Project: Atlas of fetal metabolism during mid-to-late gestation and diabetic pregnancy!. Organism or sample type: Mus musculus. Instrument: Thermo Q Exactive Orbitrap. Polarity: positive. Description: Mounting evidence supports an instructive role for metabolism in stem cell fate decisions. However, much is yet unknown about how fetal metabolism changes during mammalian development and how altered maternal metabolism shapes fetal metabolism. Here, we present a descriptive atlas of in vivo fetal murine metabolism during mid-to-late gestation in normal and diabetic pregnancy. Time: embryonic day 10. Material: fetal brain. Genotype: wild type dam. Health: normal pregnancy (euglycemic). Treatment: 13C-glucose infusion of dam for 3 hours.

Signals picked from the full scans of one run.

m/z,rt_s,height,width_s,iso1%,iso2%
168.9631,1000,3.7e4,19,-,-
124.0969,1000,3.5e4,688,-,-
330.1693,1000,3.5e4,39,-,-
274.9876,1000,3.4e4,19,-,-
602.3473,1000,3.3e4,23,-,-
378.8785,1000,3.1e4,22,-,-
82.0268,1000,3.1e4,32,-,-
938.2757,1000,3.0e4,19,-,-
318.9650,1000,2.7e4,19,-,-
106.9839,1000,2.6e4,32,-,-
184.9609,1000,2.6e4,52,-,-
359.0979,1000,2.6e4,19,-,-
341.0472,1000,2.5e4,22,-,-
718.8014,1000,2.3e4,23,-,-
128.9133,1003,2.5e5,20,-,-
128.9631,1003,1.3e5,29,-,-
128.9455,1003,1.1e5,26,-,-
235.0136,1003,1.1e5,23,-,-
128.9420,1003,1.1e5,22,-,-
640.8329,1003,8.9e4,16,-,-
724.8157,1003,7.4e4,13,-,-
682.8245,1003,7.2e4,16,-,-
275.0290,1003,6.1e4,23,-,-
168.9602,1003,6.1e4,32,-,-
766.8061,1003,5.6e4,19,-,-
319.0512,1003,5.3e4,22,-,-
808.7971,1003,5.0e4,13,-,-
609.8327,1003,4.9e4,16,-,-
162.9288,1003,4.8e4,42,-,-
136.0214,1003,4.8e4,186,-,-
693.8148,1003,4.2e4,13,-,-
261.1205,1003,3.7e4,225,-,-
728.3208,1003,3.6e4,22,-,-
381.0973,1003,3.3e4,22,-,-
275.0562,1003,3.1e4,26,-,-
236.0725,1003,2.9e4,55,-,-
213.0174,1003,2.8e4,22,-,-
107.0011,1003,2.6e4,32,-,-
524.8198,1007,1.0e5,16,-,-
629.8421,1007,9.9e4,16,-,-
140.9712,1007,7.4e4,42,-,-
292.9075,1007,7.3e4,39,-,-
692.7834,1007,6.9e4,16,-,-
546.8012,1007,5.2e4,13,-,-
608.8015,1007,5.2e4,16,-,-
714.7665,1007,4.9e4,16,-,-
671.8332,1007,4.7e4,13,-,-
587.8515,1007,4.0e4,13,-,-
568.7826,1007,4.0e4,13,-,-
168.9775,1007,3.8e4,29,-,-
128.9267,1007,2.2e4,26,-,-
458.8739,1010,2.8e5,20,-,-
396.8477,1010,2.8e5,20,-,-
648.8203,1010,2.6e5,16,14,10
502.8377,1010,2.5e5,20,-,-
626.8384,1010,2.4e5,20,-,-
732.8023,1010,2.1e5,16,-,-
440.8378,1010,1.9e5,20,-,-
710.8205,1010,1.7e5,20,-,-
586.8200,1010,1.6e5,16,-,-
462.8193,1010,1.6e5,16,-,-
816.7845,1010,1.3e5,16,-,-
670.8022,1010,1.3e5,16,-,-
794.8026,1010,9.0e4,16,-,-
144.9449,1010,8.7e4,13,-,-
900.7660,1010,7.9e4,16,-,-
754.7840,1010,6.0e4,16,-,-
74.0970,1010,5.7e4,448,-,-
502.8122,1010,5.3e4,20,-,-
358.8532,1010,4.3e4,13,-,-
376.8893,1010,3.0e4,16,-,-
664.7938,1013,1.1e5,16,-,-
224.9121,1013,1.0e5,33,-,-
144.9084,1013,1.0e5,16,-,-
748.7766,1013,9.1e4,16,-,-
412.8219,1013,8.8e4,20,-,-
726.7943,1013,7.7e4,16,-,-
230.9077,1013,6.9e4,20,-,-
478.7933,1013,6.3e4,17,-,-
686.7760,1013,5.5e4,13,-,-
832.7593,1013,5.2e4,13,-,-
144.9034,1013,5.0e4,20,-,-
602.7942,1013,4.8e4,20,-,-
540.7935,1013,4.2e4,13,-,-
144.9151,1013,3.0e4,30,-,-
770.7569,1013,2.5e4,27,-,-
230.1396,1013,2.5e4,41,-,-
222.9168,1013,2.2e4,81,-,-
482.8547,1013,2.2e4,16,-,-
284.8669,1013,1.7e4,20,-,-
372.8290,1016,1.9e5,23,-,-
580.8120,1016,1.7e5,20,-,-
474.8479,1016,1.5e5,23,-,-
496.8297,1016,1.3e5,23,-,-
434.8296,1016,1.3e5,23,-,-
642.8121,1016,1.1e5,20,-,-
518.8118,1016,1.0e5,20,-,-
308.8554,1016,7.2e4,23,-,-
456.8117,1016,7.0e4,20,-,-
352.8449,1016,5.9e4,23,-,-
560.8286,1016,5.6e4,17,-,-
414.8454,1016,4.8e4,23,-,-
124.9437,1016,4.7e4,34,-,-
810.7762,1016,4.0e4,13,-,-
702.7498,1016,3.9e4,23,-,-
742.7676,1016,3.9e4,23,-,-
848.7324,1016,3.8e4,23,-,-
192.9645,1016,2.7e4,34,-,-
786.7324,1016,2.7e4,20,-,-
258.9362,1016,2.6e4,26,-,-
932.7147,1016,2.5e4,34,-,-
498.8276,1016,2.4e4,17,-,-
598.7840,1016,2.1e4,20,-,-
390.8655,1020,1.8e5,23,-,-
574.8040,1020,1.8e5,20,-,-
80.9543,1020,1.7e5,34,-,-
596.7858,1020,1.0e5,27,-,-
284.8756,1020,9.5e4,23,-,-
330.8630,1020,9.5e4,23,-,-
144.9334,1020,9.4e4,23,-,-
79.9902,1020,9.2e4,30,-,-
680.7678,1020,6.3e4,23,24,23
450.8036,1020,5.3e4,23,-,-
764.7499,1020,5.1e4,27,-,-
428.7964,1020,4.1e4,20,-,-
472.7858,1020,3.2e4,23,-,-
780.7242,1020,3.0e4,24,-,-
618.7679,1020,2.8e4,20,-,-
392.8631,1020,2.6e4,23,-,-
476.8463,1020,1.8e4,17,-,-
436.8272,1020,1.8e4,17,-,-
640.7490,1020,1.5e4,24,-,-
111.9791,1020,1.3e4,24,-,-
814.7266,1020,1.0e4,31,-,-
260.8571,1023,2.7e5,20,-,-
178.8732,1023,2.6e5,20,-,-
322.8314,1023,1.9e5,20,-,-
366.8212,1023,1.8e5,20,-,-
428.8214,1023,1.7e5,20,-,-
322.8573,1023,1.6e5,23,-,-
298.8129,1023,1.2e5,17,-,-
284.8370,1023,1.1e5,23,-,-
144.8799,1023,1.1e5,37,-,-
218.8656,1023,1.0e5,20,-,-
144.9089,1023,9.7e4,30,-,-
406.8396,1023,9.5e4,20,-,-
590.7779,1023,8.7e4,17,-,-
490.8218,1023,8.3e4,20,-,-
360.8130,1023,7.4e4,17,-,-
444.7952,1023,7.0e4,17,-,-
388.8030,1023,7.0e4,20,-,-
512.8037,1023,6.9e4,20,-,-
658.7859,1023,6.1e4,20,-,-
262.8552,1023,6.1e4,20,-,-
346.8370,1023,6.0e4,20,-,-
382.7949,1023,5.8e4,20,-,-
246.8814,1023,5.7e4,27,-,-
308.8812,1023,5.7e4,30,-,-
612.7599,1023,5.5e4,20,-,-
696.7416,1023,5.5e4,17,-,-
140.9173,1023,4.6e4,23,-,-
324.8552,1023,4.3e4,20,-,-
534.7853,1023,4.2e4,23,-,-
576.8024,1023,4.1e4,20,-,-
324.8294,1023,3.9e4,17,-,-
430.8192,1023,3.8e4,23,-,-
164.8975,1023,3.8e4,20,-,-
338.8052,1023,3.7e4,17,-,-
674.7597,1023,3.7e4,20,-,-
506.7958,1023,3.7e4,17,-,-
238.8752,1023,3.6e4,17,-,-
144.9512,1023,3.5e4,27,-,-
300.8109,1023,3.5e4,17,-,-
368.8191,1023,3.4e4,20,-,-
422.8135,1023,3.1e4,17,-,-
606.7511,1023,2.9e4,13,-,-
494.7671,1023,2.9e4,27,-,-
272.0324,1023,2.8e4,44,-,-
796.6972,1023,2.6e4,13,-,-
528.7775,1023,2.6e4,20,-,-
864.7057,1023,2.6e4,24,-,-
718.7232,1023,2.6e4,20,-,-
78.9747,1023,2.6e4,23,-,-
758.7412,1023,2.4e4,20,-,-
404.7770,1023,2.4e4,13,-,-
240.8859,1023,2.4e4,23,-,-
634.7413,1023,2.1e4,20,-,-
712.7159,1023,2.0e4,17,-,-
492.8195,1023,2.0e4,13,-,-
514.8022,1023,1.9e4,17,-,-
446.7930,1023,1.9e4,13,-,-
556.7670,1023,1.9e4,20,-,-
948.6874,1023,1.8e4,27,-,-
78.9642,1023,1.8e4,20,-,-
740.7039,1023,1.7e4,20,-,-
734.6975,1023,1.6e4,24,-,-
802.7061,1023,1.6e4,24,-,-
614.7578,1023,1.5e4,17,-,-
627.7853,1023,1.5e4,24,-,-
421.1724,1023,1.4e4,63,-,-
